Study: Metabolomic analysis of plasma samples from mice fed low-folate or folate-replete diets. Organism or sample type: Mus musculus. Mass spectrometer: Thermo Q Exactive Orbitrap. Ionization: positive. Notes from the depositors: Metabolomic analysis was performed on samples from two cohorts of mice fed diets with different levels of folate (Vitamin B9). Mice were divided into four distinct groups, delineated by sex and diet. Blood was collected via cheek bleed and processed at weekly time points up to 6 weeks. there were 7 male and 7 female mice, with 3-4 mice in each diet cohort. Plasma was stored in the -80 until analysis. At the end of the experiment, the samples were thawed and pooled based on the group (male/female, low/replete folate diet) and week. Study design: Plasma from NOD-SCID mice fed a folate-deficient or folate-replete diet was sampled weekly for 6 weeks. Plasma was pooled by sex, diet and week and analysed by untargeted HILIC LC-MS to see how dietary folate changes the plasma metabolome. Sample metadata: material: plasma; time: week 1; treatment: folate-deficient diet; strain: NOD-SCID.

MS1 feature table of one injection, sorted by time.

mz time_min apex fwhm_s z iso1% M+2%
111.092 0.10 1.1e5 7 - - -
212.178 0.24 1.2e5 18 - - -
213.094 0.28 1.7e5 30 - - -
103.087 0.30 3.7e5 6 - - -
111.092 0.30 1.3e5 13 - - -
128.118 0.30 7.6e4 13 - - -
151.098 0.38 2.9e5 5 - - -
153.114 0.38 2.0e5 7 - - -
178.109 0.38 8.2e4 16 - - -
238.199 0.71 1.1e5 66 - - -
151.098 0.87 2.5e5 7 - - -
153.114 0.87 1.9e5 9 - - -
128.118 0.87 1.6e5 10 - - -
111.092 0.87 1.4e5 11 - - -
178.109 0.87 7.9e4 9 - - -
103.087 0.89 5.4e5 5 - - -
98.071 0.89 4.2e5 18 - - -
101.071 0.89 2.1e5 24 - - -
119.082 0.89 1.9e5 6 - - -
172.072 0.89 1.8e5 10 - - -
87.055 0.89 8.5e4 13 - - -
103.955 0.95 3.0e5 96 - - -
147.984 0.97 9.2e4 84 - - -
121.966 1.01 2.6e5 97 - - -
212.087 1.09 3.1e5 63 - - -
151.098 1.15 1.7e5 10 - - -
199.217 1.19 7.1e4 38 - - -
235.913 1.27 4.7e5 84 - - -
233.915 1.35 5.7e5 82 - - -
111.092 1.35 1.0e5 6 - - -
103.087 1.37 3.5e5 6 - - -
104.071 1.39 5.9e5 68 - - -
212.013 1.39 1.3e5 15 - - -
237.911 1.41 1.0e5 70 - - -
211.181 1.45 1.1e5 39 - - -
212.085 1.49 2.9e5 67 - - -
902.574 1.51 8.6e5 7 1 40 -
625.518 1.51 7.8e5 9 1 38 -
601.520 1.51 4.3e5 12 - - -
575.503 1.51 3.8e5 5 - - -
576.500 1.51 3.2e5 9 - - -
782.084 1.53 5.4e5 7 - - -
859.531 1.53 4.4e5 5 - - -
817.591 1.53 3.3e5 6 - - -
602.523 1.53 2.8e5 7 - - -
98.373 1.53 2.6e5 6 - - -
672.488 1.55 8.1e5 9 2 81 -
878.569 1.55 7.9e5 13 1 68 -
701.509 1.55 7.4e5 6 2 77 -
654.331 1.55 7.2e5 8 - - -
857.583 1.55 5.2e5 16 - - -
740.521 1.55 5.2e5 15 - - -
731.032 1.55 5.2e5 7 2 140 -
760.053 1.55 4.2e5 6 - - -
100.265 1.55 3.1e5 7 - - -
86.838 1.55 2.6e5 5 - - -
430.380 1.57 7.5e5 10 - - -
766.537 1.57 6.4e5 18 - - -
614.446 1.57 5.6e5 9 2 87 -
672.272 1.57 4.3e5 5 - - -
213.094 1.57 2.5e5 38 - - -
858.597 1.59 1.1e6 16 1 52 -
643.467 1.59 1.0e6 9 2 67 -
764.520 1.59 8.2e5 17 1 61 -
754.537 1.59 7.4e5 20 - - -
684.201 1.59 6.7e5 10 - - -
767.576 1.59 6.5e5 25 - - -
610.183 1.59 6.4e5 7 - - -
585.427 1.59 6.0e5 8 - - -
92.620 1.59 5.6e5 16 - - -
748.525 1.59 5.6e5 18 - - -
811.104 1.59 5.4e5 7 - - -
527.067 1.59 4.8e5 10 - - -
223.064 1.59 4.4e5 7 - - -
89.394 1.59 3.8e5 18 - - -
658.292 1.59 3.7e5 7 - - -
546.414 1.59 3.5e5 5 - - -
92.283 1.59 2.4e5 7 - - -
769.591 1.61 1.1e6 16 - - -
86.727 1.61 8.0e5 10 - - -
794.567 1.61 7.7e5 18 - - -
84.060 1.61 6.8e5 8 - - -
226.180 1.61 6.6e5 22 - - -
189.641 1.61 5.5e5 16 - - -
431.384 1.61 5.0e5 9 - - -
759.123 1.61 4.6e5 16 - - -
244.191 1.61 4.4e5 14 - - -
429.372 1.61 4.3e5 8 - - -
201.641 1.61 3.0e5 10 - - -
92.844 1.63 1.1e6 8 - - -
860.612 1.63 1.1e6 18 1 48 -
768.552 1.63 1.0e6 22 1 52 -
338.341 1.63 9.7e5 17 - - -
491.374 1.63 7.0e5 14 - - -
807.649 1.63 5.3e5 9 - - -
311.314 1.63 4.9e5 9 - - -
783.145 1.63 4.0e5 10 - - -
84.172 1.63 3.7e5 11 - - -
816.589 1.63 3.6e5 13 - - -
92.284 1.63 3.5e5 14 - - -
790.538 1.63 3.4e5 10 - - -
778.536 1.65 9.7e5 12 1 50 -
820.619 1.65 8.0e5 24 - - -
355.284 1.65 5.1e5 7 - - -
685.202 1.65 4.9e5 8 - - -
195.641 1.65 4.4e5 15 - - -
89.839 1.65 3.5e5 20 - - -
84.731 1.65 3.5e5 8 - - -
824.615 1.67 8.7e5 25 1 59 -
745.557 1.67 7.4e5 22 - - -
792.552 1.67 7.1e5 20 1 61 -
786.523 1.67 6.8e5 6 - - -
84.060 1.67 6.8e5 13 - - -
822.597 1.67 6.5e5 18 - - -
689.557 1.67 4.8e5 8 - - -
336.326 1.67 3.9e5 10 - - -
468.389 1.67 3.7e5 9 - - -
790.573 1.69 8.5e5 18 1 61 -
742.574 1.69 7.5e5 20 - - -
387.193 1.69 6.4e5 10 - - -
392.254 1.69 6.2e5 7 - - -
848.614 1.69 4.9e5 8 - - -
354.336 1.69 4.5e5 13 - - -
265.252 1.71 8.4e5 19 - - -
90.176 1.71 6.0e5 37 - - -
580.432 1.71 5.2e5 17 - - -
87.621 1.71 5.0e5 25 - - -
92.731 1.71 4.5e5 21 - - -
745.592 1.71 4.5e5 18 - - -
312.326 1.73 1.1e6 15 - - -
90.290 1.73 1.1e6 24 - - -
254.248 1.73 9.0e5 16 - - -
321.242 1.73 8.5e5 8 - - -
796.617 1.73 8.1e5 31 - - -
759.499 1.73 8.0e5 16 - - -
303.231 1.73 8.0e5 15 - - -
821.623 1.73 5.6e5 21 - - -
305.247 1.73 5.1e5 17 - - -
313.329 1.73 4.6e5 9 - - -
90.287 1.73 3.7e5 16 - - -
563.551 1.74 9.7e5 11 - - -
267.172 1.74 9.6e5 8 - - -
287.237 1.74 7.1e5 7 - - -
315.174 1.74 6.2e5 13 - - -
862.628 1.74 6.1e5 30 - - -
84.731 1.74 5.7e5 18 - - -
90.289 1.74 4.4e5 29 - - -
277.216 1.74 4.0e5 14 - - -
284.294 1.74 3.8e5 21 - - -
329.005 1.76 8.2e5 11 - - -
746.603 1.76 8.2e5 33 - - -
327.008 1.76 7.8e5 10 - - -
87.623 1.76 7.2e5 17 - - -
245.226 1.76 5.7e5 9 - - -
85.842 1.76 2.5e5 14 - - -
171.138 1.78 8.9e5 10 - - -
818.568 1.78 4.5e5 23 - - -
297.242 1.78 4.5e5 9 - - -
744.589 1.80 1.1e6 10 - - -
801.617 1.80 9.5e5 21 - - -
87.509 1.80 8.1e5 32 - - -
98.984 1.80 5.6e5 14 - - -
90.401 1.80 5.4e5 26 - - -
84.506 1.80 5.3e5 30 - - -
538.423 1.80 4.1e5 14 - - -
813.679 1.82 9.8e5 58 1 55 -
786.673 1.82 8.8e5 21 - - -
453.368 1.82 7.8e5 16 - - -
299.139 1.82 7.5e5 18 - - -
281.140 1.82 7.0e5 13 - - -
672.408 1.82 5.3e5 21 - - -
193.159 1.82 5.3e5 13 - - -
772.617 1.82 5.1e5 8 - - -
572.371 1.84 1.0e6 15 1 48 -
553.406 1.84 9.9e5 24 - - -
811.666 1.84 9.8e5 35 - - -
278.248 1.84 9.1e5 14 - - -
427.360 1.84 7.0e5 24 - - -
84.619 1.84 5.8e5 23 - - -
86.095 1.84 5.0e5 18 - - -
211.169 1.84 4.6e5 13 - - -
80.049 1.86 8.4e5 7 - - -
189.149 1.86 7.5e5 11 - - -
527.297 1.86 7.2e5 20 - - -
770.600 1.86 5.7e5 23 - - -
503.331 1.86 5.3e5 15 - - -
158.154 1.88 1.0e6 10 - - -
508.376 1.88 9.0e5 25 - - -
536.372 1.88 8.7e5 18 - - -
566.322 1.88 8.4e5 26 - - -
791.620 1.88 4.9e5 32 - - -
282.132 1.88 3.3e5 9 - - -
192.138 1.90 4.3e5 13 - - -
502.328 1.92 8.3e5 16 - - -
496.054 1.92 8.2e5 13 - - -
520.033 1.92 6.2e5 9 - - -
775.600 1.92 6.0e5 6 - - -
101.096 1.92 5.7e5 10 - - -
747.607 1.92 5.3e5 23 - - -
214.180 1.92 4.0e5 7 - - -
